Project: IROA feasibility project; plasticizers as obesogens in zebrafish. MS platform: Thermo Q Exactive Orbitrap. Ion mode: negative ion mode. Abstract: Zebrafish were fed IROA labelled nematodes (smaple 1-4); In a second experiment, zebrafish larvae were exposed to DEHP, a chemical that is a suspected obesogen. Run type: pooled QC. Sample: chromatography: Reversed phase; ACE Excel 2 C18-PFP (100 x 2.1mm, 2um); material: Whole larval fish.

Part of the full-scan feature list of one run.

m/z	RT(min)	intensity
129.019	6.87	7.6e4
92.007	6.87	7.5e4
341.989	6.87	6.8e4
113.035	6.87	1.8e5
206.046	6.89	1.3e5
97.040	6.89	6.3e4
107.025	6.90	1.2e5
108.020	6.90	8.5e4
96.009	6.90	7.2e4
216.981	6.90	2.1e5
141.030	6.90	2.0e5
111.020	6.90	1.4e5
92.025	6.90	1.2e5
219.077	6.90	9.9e4
98.024	6.90	1.4e5
99.019	6.91	1.1e5
131.071	6.91	2.1e5
195.052	6.92	2.7e5
211.083	6.92	2.5e5
269.064	6.93	2.4e5
175.097	6.93	1.4e5
176.039	6.94	1.3e5
92.007	6.94	7.8e4
274.003	6.94	4.1e5
308.966	6.94	9.7e4
240.979	6.95	4.2e5
302.949	6.95	1.7e5
79.956	6.95	1.1e5
368.972	6.96	3.7e5
93.034	6.96	3.1e5
284.969	6.96	2.2e5
230.950	6.96	7.8e4
229.119	6.96	3.5e5
211.059	6.96	8.3e4
175.061	6.96	8.3e4
258.007	6.97	6.5e4
309.110	6.98	1.1e5
156.067	6.99	8.3e4
226.069	6.99	7.0e4
356.099	7.00	1.6e5
259.129	7.00	6.2e4
92.007	7.01	7.3e4
92.025	7.02	1.1e5
99.019	7.02	9.4e4
161.082	7.02	7.8e4
229.155	7.04	9.7e4
232.976	7.04	9.0e4
167.032	7.05	3.9e5
255.044	7.05	2.1e5
213.038	7.05	1.7e5
229.003	7.05	1.3e5
235.020	7.05	8.9e4
149.048	7.07	6.7e4
261.007	7.07	6.3e4
75.008	7.07	8.3e4
269.064	7.08	3.0e5
292.086	7.08	1.1e5
92.025	7.09	1.1e5
233.013	7.09	8.1e4
161.082	7.10	1.2e5
226.069	7.10	8.8e4
92.007	7.10	7.4e4
227.104	7.11	9.6e4
99.019	7.13	9.8e4
209.009	7.13	7.2e4
321.058	7.13	6.4e4
269.064	7.14	4.6e5
126.056	7.14	1.2e5
331.034	7.14	9.3e4
237.054	7.14	8.8e4
337.052	7.14	6.7e4
92.007	7.15	8.1e4
216.981	7.17	3.1e5
397.221	7.17	9.0e4
259.129	7.17	1.2e5
175.097	7.17	1.1e5
171.067	7.17	8.2e4
227.997	7.18	1.9e5
146.939	7.19	9.5e4
253.119	7.20	9.6e4
260.024	7.22	4.5e5
199.061	7.22	6.5e4
157.051	7.24	2.7e5
151.051	7.24	1.3e5
219.088	7.24	9.5e4
285.048	7.24	7.7e4
190.054	7.27	5.3e5
247.119	7.27	1.4e5
136.052	7.28	1.1e5
203.996	7.29	3.5e5
176.064	7.29	1.1e5
160.842	7.29	6.8e4
186.077	7.29	1.3e5
262.986	7.29	1.2e5
115.076	7.29	8.8e4
327.000	7.29	6.2e4
281.101	7.30	1.4e5
259.013	7.30	2.3e5
187.015	7.30	1.2e5
265.030	7.30	1.2e5
257.061	7.30	1.1e5
113.061	7.30	8.7e4
246.992	7.30	8.7e4
245.103	7.30	8.1e4
224.104	7.30	7.2e4
131.071	7.31	3.0e5
99.045	7.31	1.4e5
127.040	7.31	2.9e5
143.071	7.31	1.7e5
247.119	7.31	1.2e5
125.061	7.33	1.8e5
281.112	7.35	7.6e4
245.103	7.35	6.8e4
187.061	7.36	2.0e5
200.038	7.36	6.8e4
230.049	7.36	6.5e4
129.031	7.36	6.2e4
242.013	7.36	7.4e4
123.902	7.37	8.4e4
257.100	7.37	8.5e4
251.103	7.38	6.2e4
247.045	7.38	4.1e5
381.104	7.38	4.0e5
276.956	7.38	1.6e5
230.997	7.38	1.4e5
421.042	7.38	9.9e4
158.979	7.38	8.9e4
237.016	7.38	8.8e4
180.054	7.38	7.3e4
247.029	7.38	6.9e4
215.092	7.38	1.8e5
225.063	7.38	8.3e4
264.034	7.38	7.1e4
315.031	7.38	6.9e4
92.025	7.39	9.4e4
124.040	7.40	3.5e5
271.076	7.40	8.5e4
247.119	7.42	6.2e4
262.033	7.43	9.0e4
370.076	7.44	2.3e5
110.024	7.44	6.2e4
283.080	7.45	1.7e5
151.040	7.45	1.3e5
246.992	7.45	3.2e5
216.981	7.45	1.0e5
204.030	7.46	8.1e4
201.077	7.46	1.5e5
172.098	7.47	1.0e5
179.046	7.47	9.9e4
157.051	7.47	8.5e4
257.065	7.48	5.0e5
92.025	7.48	1.0e5
267.136	7.48	9.6e4
325.052	7.48	6.7e4
249.038	7.48	4.6e5
319.034	7.48	9.7e4
171.067	7.48	8.9e4
385.090	7.48	8.3e4
311.008	7.48	8.3e4
239.010	7.48	8.2e4
134.036	7.48	6.6e4
202.109	7.48	1.2e5
229.155	7.49	1.5e5
207.113	7.49	1.4e5
221.093	7.49	1.3e5
233.013	7.49	6.3e4
131.071	7.49	1.1e5
343.068	7.50	1.7e5
162.839	7.50	6.6e4
212.002	7.50	1.3e5
185.082	7.50	1.3e5
247.119	7.50	1.1e5
136.863	7.50	8.9e4
287.045	7.51	4.2e5
429.172	7.51	3.9e5
132.868	7.51	2.7e5
239.069	7.51	2.6e5
407.192	7.51	1.5e5
315.069	7.51	1.5e5
261.051	7.51	1.2e5
301.069	7.51	1.2e5
451.157	7.51	1.2e5
445.137	7.51	1.1e5
355.031	7.51	9.5e4
331.033	7.51	7.0e4
134.865	7.51	2.5e5
293.063	7.51	2.1e5
89.991	7.52	1.1e5
209.068	7.52	3.8e5
92.007	7.52	7.8e4
189.113	7.53	5.1e5
228.981	7.53	2.4e5
411.126	7.53	8.0e4
121.030	7.54	1.6e5
190.928	7.54	1.1e5
208.062	7.54	9.9e4
231.088	7.54	8.8e4
187.097	7.54	3.9e5
157.051	7.54	3.4e5
249.038	7.54	7.5e4
